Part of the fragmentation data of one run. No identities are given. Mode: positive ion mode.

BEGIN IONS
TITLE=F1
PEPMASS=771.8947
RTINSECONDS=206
145.0966 32
157.0944 100
171.0745 36
173.0881 41
185.0897 74
189.1205 64
201.1216 29
228.1318 33
290.1701 32
411.1841 41
419.7167 46
483.7396 63
484.2422 43
524.2682 47
533.2745 43
533.7791 36
583.8003 81
584.2992 55
704.3519 41
704.8530 29
705.3652 32
739.3536 41
END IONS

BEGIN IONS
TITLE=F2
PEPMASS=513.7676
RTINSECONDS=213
70.0643 10
110.0689 10
120.0783 17
127.0829 5
129.1001 5
136.0735 100
137.0763 10
155.0795 25
156.0747 50
183.1477 14
217.1302 40
218.1330 5
235.1413 19
240.1669 6
245.1253 13
252.1320 11
269.1555 5
337.2202 27
338.2228 5
365.2136 15
366.2102 21
423.2295 17
END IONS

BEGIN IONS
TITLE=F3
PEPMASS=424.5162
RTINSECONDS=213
120.0790 10
124.0737 17
129.1000 5
136.0721 5
180.0987 100
181.1020 13
231.1137 4
303.1682 17
END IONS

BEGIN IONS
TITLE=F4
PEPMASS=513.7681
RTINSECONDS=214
70.0645 12
110.0692 17
120.0785 16
136.0734 100
137.0751 7
155.0803 25
156.0750 46
183.1473 10
217.1292 53
218.1369 8
235.1418 20
240.1679 8
245.1266 11
252.1322 7
269.1335 9
269.1576 6
337.2198 27
338.2223 7
365.2137 18
366.2129 9
423.2278 21
436.2294 10
END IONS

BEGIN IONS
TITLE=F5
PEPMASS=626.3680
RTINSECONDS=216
129.0992 59
136.0737 9
183.1444 6
213.1236 5
230.1463 40
231.1504 5
233.1253 11
256.1614 16
261.1194 16
311.2045 13
329.2122 32
330.2133 8
341.2538 5
360.1861 6
369.2449 11
442.2944 7
499.2604 6
540.9985 11
550.3213 5
623.0219 100
624.0239 29
626.3669 11
END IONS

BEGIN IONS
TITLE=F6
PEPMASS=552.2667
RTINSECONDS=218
129.0983 7
136.0727 100
137.0764 9
141.0626 8
165.0512 19
182.0785 18
183.1468 27
197.1285 6
211.1427 9
230.1061 5
247.1049 12
268.1624 21
292.1234 14
293.1118 9
299.1332 43
300.1340 6
327.1307 19
328.1354 7
351.1968 10
386.2331 5
426.1956 5
497.2690 5
END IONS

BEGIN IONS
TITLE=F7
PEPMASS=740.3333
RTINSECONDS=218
86.0958 7
120.0778 9
129.0993 7
159.0889 11
183.1465 19
188.0677 28
198.1192 9
205.0929 13
211.1393 17
219.1084 16
226.1158 61
292.1256 11
293.1078 9
310.1365 19
390.1651 9
407.1865 100
408.1944 23
415.2291 28
416.2261 6
520.2719 10
581.7413 7
738.3776 8
END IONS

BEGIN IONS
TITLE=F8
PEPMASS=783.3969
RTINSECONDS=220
70.0634 5
136.0734 24
147.0736 11
217.1303 38
218.1326 5
227.1003 6
233.1225 4
235.1401 18
244.1257 100
245.1262 32
263.1342 18
360.1850 9
408.7160 5
530.2753 16
530.7780 8
652.3356 23
652.8357 24
653.3371 10
780.3854 7
781.3857 12
781.8905 5
783.3966 8
END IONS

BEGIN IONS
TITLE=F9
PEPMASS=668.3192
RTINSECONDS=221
70.0638 3
120.0783 9
136.0728 15
199.1041 28
200.1076 3
227.0987 46
228.1016 5
243.1299 19
244.1338 3
245.1096 2
261.1402 10
283.1396 16
284.1434 4
311.1339 5
340.1810 5
358.1918 100
359.1950 19
360.1972 2
521.2531 4
END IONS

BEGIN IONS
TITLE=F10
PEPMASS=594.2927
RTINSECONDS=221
70.0643 17
84.0427 15
102.0524 18
104.0508 22
110.0682 26
120.0784 26
129.0997 52
136.0719 32
166.0822 13
169.1314 28
173.0887 36
197.1268 18
201.0834 37
217.1288 15
226.1517 59
231.1206 13
245.1227 14
263.1339 100
264.1378 21
266.1575 13
314.1124 21
326.1666 14
END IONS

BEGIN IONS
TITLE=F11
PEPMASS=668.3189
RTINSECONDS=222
70.0636 6
120.0782 13
132.0993 2
136.0729 19
197.1272 3
199.1038 30
200.1062 3
227.0987 51
228.1015 5
233.1261 2
243.1301 18
244.1315 3
245.1106 3
261.1398 10
283.1398 17
284.1433 3
311.1352 5
340.1791 5
358.1915 100
359.1946 18
360.1955 2
521.2519 4
END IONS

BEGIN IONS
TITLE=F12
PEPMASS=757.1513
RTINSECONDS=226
70.0638 13
101.0682 18
120.0779 49
129.0985 21
166.0827 100
167.0842 12
173.1250 48
183.1438 13
198.1222 13
201.1205 26
216.0948 10
216.1322 10
226.1154 38
233.1234 12
237.1184 46
347.1662 15
354.2081 39
425.2416 22
470.7687 11
524.3098 22
730.3964 20
732.4174 28
END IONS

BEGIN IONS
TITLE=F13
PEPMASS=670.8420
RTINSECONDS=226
110.0698 12
120.0775 9
136.0729 26
155.0787 12
173.1251 65
201.1195 100
202.1217 9
217.1291 34
235.1386 15
245.1236 19
270.1158 34
300.1866 49
301.1872 8
317.6616 8
337.2188 16
365.2107 16
480.2466 10
502.2708 17
521.2528 10
537.2681 11
634.3205 76
635.3203 28
END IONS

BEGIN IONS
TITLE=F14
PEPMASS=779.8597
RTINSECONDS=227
120.0772 7
136.0714 30
157.0936 16
166.0835 14
183.1452 11
185.0877 27
211.1401 8
235.1392 29
236.1463 5
253.1141 19
263.1350 12
264.1318 6
268.1596 10
292.1225 9
332.1554 8
350.1653 100
351.1682 22
369.2031 11
421.1986 9
497.2619 13
498.2594 5
660.3165 8
END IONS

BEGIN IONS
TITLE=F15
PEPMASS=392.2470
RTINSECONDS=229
86.0942 16
103.0514 2
120.0778 100
121.0811 9
233.1599 20
234.1630 3
245.1807 6
END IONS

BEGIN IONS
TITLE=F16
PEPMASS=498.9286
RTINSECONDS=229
70.0637 9
120.0775 100
121.0811 11
129.0993 30
141.0987 14
169.0930 15
186.1194 17
199.1038 15
217.1291 28
218.1320 5
219.1446 45
220.1465 6
227.0973 33
245.1227 10
247.1381 14
258.1403 8
276.1497 7
316.1597 5
326.1636 10
333.1833 6
461.2621 12
467.2487 8
END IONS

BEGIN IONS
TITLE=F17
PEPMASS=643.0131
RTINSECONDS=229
86.0938 25
101.0695 17
136.0720 100
155.0777 30
175.1144 18
183.1453 28
186.0835 13
211.1407 17
249.1548 53
250.1573 13
266.1073 17
268.1601 25
284.1335 13
310.2085 13
339.2334 12
351.1946 24
352.2002 13
367.2265 15
379.1898 18
464.7431 28
465.2490 16
530.3275 20
END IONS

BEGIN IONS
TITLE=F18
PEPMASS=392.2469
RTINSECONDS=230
86.0943 16
103.0519 3
120.0775 100
121.0808 8
233.1603 14
234.1620 2
245.1803 4
END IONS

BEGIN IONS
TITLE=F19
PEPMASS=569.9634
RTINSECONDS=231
120.0778 100
121.0807 12
129.0988 30
136.0736 9
169.0933 28
186.1205 14
199.1039 29
217.1303 37
219.1443 67
220.1480 12
227.0976 39
240.1278 12
245.1241 8
247.1378 31
326.1631 16
333.1828 10
374.1685 8
441.2092 15
441.7082 11
525.2504 33
525.7515 22
561.2396 17
END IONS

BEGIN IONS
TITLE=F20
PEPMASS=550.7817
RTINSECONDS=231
70.0635 12
120.0788 5
133.0567 5
136.0718 40
155.0778 33
183.1454 20
211.1436 7
213.0832 17
217.1296 27
230.1087 100
231.1126 13
235.1387 22
236.1438 7
240.1657 10
245.1234 25
252.1294 16
263.1331 13
337.2155 44
338.2164 11
365.2122 21
366.2103 5
399.1959 10
END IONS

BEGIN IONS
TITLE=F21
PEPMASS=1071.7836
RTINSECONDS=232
86.0944 25
171.1090 24
173.0887 34
199.1031 26
203.0803 42
233.1445 100
304.1805 32
316.1613 28
369.1687 24
500.2235 32
599.2894 25
692.3226 25
702.0317 27
707.7028 34
708.0346 38
797.9178 42
798.4186 47
860.1037 63
860.4396 68
860.7729 62
861.1097 37
989.1642 24
END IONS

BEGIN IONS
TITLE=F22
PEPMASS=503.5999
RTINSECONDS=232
70.0630 8
120.0777 100
121.0817 8
129.0984 18
141.0994 16
169.0929 14
169.1286 5
186.1195 10
199.1035 22
217.1285 38
218.1290 5
219.1447 41
227.0986 28
245.1241 11
247.1393 27
272.1553 12
290.1663 8
318.1733 5
326.1645 14
474.2436 8
474.7568 8
475.2813 6
END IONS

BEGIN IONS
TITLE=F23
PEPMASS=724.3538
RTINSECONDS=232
86.0944 24
120.0775 15
169.1296 47
187.1406 16
197.1236 48
198.0826 13
215.1342 21
216.0928 13
233.1443 100
285.1129 17
326.1641 67
327.1648 16
346.1674 15
457.1983 12
475.2086 21
542.7399 29
543.2406 18
551.7443 16
570.2779 16
658.8084 15
659.3102 15
671.3289 16
END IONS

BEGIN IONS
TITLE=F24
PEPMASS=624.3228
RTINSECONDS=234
116.0681 3
201.1185 6
217.0768 3
229.1128 3
393.9627 2
475.9842 3
477.9788 4
539.9934 12
558.0041 3
622.0161 100
END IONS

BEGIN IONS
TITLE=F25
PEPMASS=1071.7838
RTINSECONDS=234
173.0882 37
199.1030 29
203.0807 49
233.1435 100
304.1831 34
316.1619 21
500.2245 22
640.3402 22
692.3196 23
701.6975 21
702.3630 23
707.7042 28
708.0383 25
708.3670 24
769.4077 23
797.9130 31
798.4192 34
860.1047 51
860.4393 53
860.7723 58
861.1096 39
1061.5531 21
END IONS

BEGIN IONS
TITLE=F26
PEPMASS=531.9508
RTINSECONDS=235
70.0635 10
120.0775 100
121.0807 9
129.0993 27
141.0982 11
169.0940 13
186.1198 14
199.1032 18
217.1286 30
219.1444 45
220.1468 8
227.0980 26
240.1299 11
245.1239 10
246.1757 7
247.1391 18
315.1606 6
326.1650 10
333.1850 4
462.2268 6
516.7791 9
517.2791 5
END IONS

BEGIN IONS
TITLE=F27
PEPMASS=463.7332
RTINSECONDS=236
86.0943 21
120.0776 100
121.0811 10
132.0990 4
191.1138 94
192.1170 13
199.1768 3
219.1080 43
220.1118 7
233.1600 13
234.1637 2
245.1807 22
246.1832 4
261.1549 5
332.1901 2
END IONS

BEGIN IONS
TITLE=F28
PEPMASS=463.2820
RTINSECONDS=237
86.0939 24
120.0776 100
121.0807 9
132.0983 4
191.1135 79
192.1164 10
219.1082 34
220.1104 4
233.1590 9
245.1805 18
246.1841 3
261.1550 3
332.1910 2
END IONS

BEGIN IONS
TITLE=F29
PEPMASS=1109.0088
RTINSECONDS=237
183.1449 16
211.1393 25
212.0981 43
309.1497 6
316.1426 10
318.1749 9
413.1949 8
415.2252 100
416.2287 24
422.2310 14
527.2347 12
546.2621 11
624.2841 6
737.3672 9
845.3925 10
845.8932 9
950.9376 42
951.4398 37
951.9410 23
952.4409 11
1007.4744 7
1109.0087 81
END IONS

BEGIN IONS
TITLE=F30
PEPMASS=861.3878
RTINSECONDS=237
70.0635 5
120.0776 5
136.0720 21
157.0939 10
166.0821 6
183.1456 6
185.0878 27
211.1396 4
253.1140 17
299.1325 41
300.1354 10
327.1266 51
328.1300 12
350.1637 100
351.1679 20
369.2061 5
421.1991 10
426.1928 16
427.1975 4
497.2618 9
660.3224 6
794.3911 4
END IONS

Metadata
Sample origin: Mus musculus
Instrument: impact
Study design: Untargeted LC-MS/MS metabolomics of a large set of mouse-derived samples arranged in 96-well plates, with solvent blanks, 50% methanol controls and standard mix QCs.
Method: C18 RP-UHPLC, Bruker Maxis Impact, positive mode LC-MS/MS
